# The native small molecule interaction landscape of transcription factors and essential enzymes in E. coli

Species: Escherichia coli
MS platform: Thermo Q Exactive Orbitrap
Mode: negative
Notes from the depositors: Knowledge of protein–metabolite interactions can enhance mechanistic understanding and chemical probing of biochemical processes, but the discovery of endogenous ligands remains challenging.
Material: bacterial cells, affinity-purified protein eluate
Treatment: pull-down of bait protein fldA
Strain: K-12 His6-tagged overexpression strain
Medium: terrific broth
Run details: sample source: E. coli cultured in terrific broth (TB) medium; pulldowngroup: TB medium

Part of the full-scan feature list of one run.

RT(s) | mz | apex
420 | 154.050 | 4.0e4
420 | 385.296 | 3.9e4
420 | 116.961 | 3.5e4
420 | 261.819 | 2.8e4
421 | 355.285 | 1.2e5
421 | 249.149 | 4.8e4
421 | 139.002 | 2.4e4
422 | 298.246 | 4.9e4
422 | 205.126 | 4.1e4
422 | 343.158 | 3.7e4
422 | 182.045 | 3.3e4
422 | 257.066 | 3.3e4
422 | 397.763 | 3.0e4
422 | 187.133 | 2.6e4
423 | 163.075 | 1.2e5
423 | 425.327 | 8.0e4
423 | 170.118 | 4.0e4
423 | 329.124 | 3.5e4
423 | 235.871 | 3.3e4
423 | 307.140 | 3.2e4
423 | 243.196 | 3.1e4
423 | 431.228 | 2.9e4
423 | 209.081 | 2.6e4
423 | 258.818 | 2.6e4
425 | 151.057 | 5.4e4
425 | 201.040 | 3.4e4
426 | 115.919 | 8.7e4
426 | 216.087 | 4.5e4
426 | 167.850 | 4.4e4
426 | 136.039 | 3.9e4
426 | 230.945 | 3.5e4
426 | 162.913 | 3.0e4
426 | 143.914 | 2.9e4
426 | 401.327 | 2.3e4
427 | 369.301 | 6.9e4
427 | 283.137 | 5.0e4
427 | 256.819 | 3.7e4
428 | 371.316 | 6.8e4
428 | 544.965 | 5.1e4
428 | 183.138 | 4.5e4
430 | 197.154 | 2.9e4
431 | 156.012 | 5.6e4
431 | 110.974 | 3.3e4
431 | 110.023 | 3.0e4
432 | 175.115 | 5.1e4
432 | 205.071 | 4.9e4
432 | 228.087 | 4.6e4
432 | 357.174 | 4.4e4
432 | 132.867 | 4.0e4
432 | 454.051 | 4.0e4
432 | 303.108 | 3.8e4
432 | 257.212 | 3.6e4
432 | 149.951 | 3.6e4
432 | 187.115 | 3.4e4
432 | 186.040 | 3.1e4
432 | 242.066 | 3.1e4
432 | 234.157 | 3.1e4
432 | 383.170 | 3.1e4
432 | 144.054 | 2.8e4
432 | 123.080 | 2.6e4
433 | 179.055 | 9.6e4
433 | 365.233 | 8.0e4
433 | 262.818 | 6.9e4
433 | 199.115 | 6.9e4
433 | 169.848 | 6.6e4
433 | 353.306 | 4.7e4
433 | 194.045 | 4.6e4
433 | 343.230 | 4.0e4
433 | 157.032 | 3.7e4
433 | 297.098 | 3.0e4
433 | 325.129 | 2.8e4
433 | 151.987 | 2.6e4
434 | 385.223 | 4.4e4
434 | 119.024 | 4.3e4
434 | 138.018 | 4.3e4
436 | 349.130 | 1.2e5
436 | 500.199 | 8.7e4
436 | 657.210 | 6.9e4
436 | 245.030 | 6.6e4
436 | 482.187 | 5.3e4
436 | 226.006 | 4.6e4
437 | 409.259 | 1.1e5
437 | 173.099 | 9.2e4
437 | 405.065 | 5.8e4
437 | 701.415 | 4.5e4
437 | 317.070 | 3.5e4
438 | 673.419 | 1.2e5
438 | 219.142 | 6.3e4
438 | 483.368 | 4.8e4
438 | 229.965 | 4.6e4
438 | 303.018 | 4.2e4
438 | 319.140 | 3.7e4
438 | 431.228 | 3.6e4
438 | 193.086 | 3.4e4
439 | 132.899 | 1.2e5
439 | 403.233 | 3.7e4
439 | 218.851 | 3.6e4
440 | 294.830 | 1.2e5
440 | 205.086 | 1.2e5
440 | 445.186 | 9.1e4
440 | 192.910 | 8.3e4
440 | 214.858 | 7.6e4
440 | 651.350 | 4.6e4
440 | 355.140 | 2.9e4
442 | 125.899 | 1.2e5
442 | 181.086 | 4.6e4
442 | 372.808 | 3.4e4
442 | 397.186 | 3.2e4
443 | 467.373 | 7.9e4
443 | 411.093 | 7.7e4
443 | 325.165 | 4.2e4
444 | 227.004 | 3.4e4
445 | 243.018 | 5.0e4
445 | 385.186 | 4.8e4
445 | 225.149 | 4.2e4
446 | 351.220 | 1.2e5
446 | 214.832 | 5.4e4
446 | 315.057 | 5.1e4
446 | 411.347 | 5.0e4
446 | 149.955 | 5.0e4
446 | 197.117 | 4.3e4
446 | 401.181 | 4.0e4
446 | 136.039 | 3.6e4
446 | 163.039 | 3.2e4
446 | 110.023 | 3.2e4
447 | 169.016 | 5.5e4
447 | 355.176 | 5.0e4
447 | 169.122 | 3.9e4
449 | 149.096 | 5.8e4
449 | 159.101 | 4.0e4
449 | 297.098 | 3.2e4
450 | 189.131 | 4.0e4
450 | 393.213 | 3.3e4
451 | 223.133 | 7.8e4
451 | 146.986 | 3.6e4
452 | 137.891 | 8.9e4
452 | 337.184 | 7.4e4
452 | 375.024 | 7.3e4
452 | 311.974 | 6.6e4
452 | 125.096 | 4.2e4
452 | 284.974 | 3.9e4
452 | 277.180 | 3.9e4
452 | 401.218 | 3.8e4
453 | 409.166 | 8.2e4
453 | 468.243 | 7.7e4
453 | 387.184 | 5.0e4
453 | 283.191 | 4.1e4
453 | 408.206 | 4.0e4
453 | 355.140 | 3.8e4
455 | 335.171 | 1.0e5
455 | 733.453 | 7.8e4
455 | 499.149 | 7.3e4
455 | 297.279 | 6.6e4
455 | 149.951 | 4.4e4
455 | 339.181 | 4.3e4
455 | 265.032 | 4.3e4
455 | 181.035 | 4.2e4
456 | 459.202 | 9.3e4
456 | 451.379 | 5.0e4
457 | 133.065 | 1.1e5
457 | 164.060 | 5.2e4
457 | 219.102 | 4.8e4
458 | 423.260 | 5.9e4
458 | 212.834 | 4.8e4
458 | 167.850 | 3.9e4
461 | 313.238 | 7.8e4
461 | 439.125 | 5.9e4
461 | 745.492 | 5.7e4
461 | 225.149 | 3.7e4
462 | 470.261 | 1.2e5
462 | 341.180 | 4.8e4
462 | 283.082 | 4.0e4
462 | 385.223 | 3.9e4
463 | 509.420 | 5.9e4
463 | 177.091 | 4.2e4
464 | 235.170 | 1.3e5
464 | 391.197 | 4.3e4
465 | 265.032 | 3.8e4
465 | 211.060 | 3.7e4
465 | 136.039 | 3.3e4
467 | 253.056 | 1.2e5
467 | 453.394 | 6.1e4
468 | 181.086 | 5.6e4
469 | 417.212 | 7.8e4
469 | 349.186 | 6.4e4
469 | 498.255 | 6.0e4
469 | 431.228 | 4.7e4
469 | 145.013 | 4.0e4
470 | 364.270 | 1.2e5
470 | 353.215 | 9.3e4
470 | 339.181 | 5.0e4
470 | 197.117 | 4.7e4
470 | 138.018 | 4.7e4
470 | 209.081 | 4.5e4
470 | 247.173 | 4.0e4
470 | 245.030 | 4.0e4
471 | 194.045 | 4.9e4
471 | 399.238 | 4.5e4
471 | 295.118 | 3.8e4
473 | 240.058 | 1.2e5
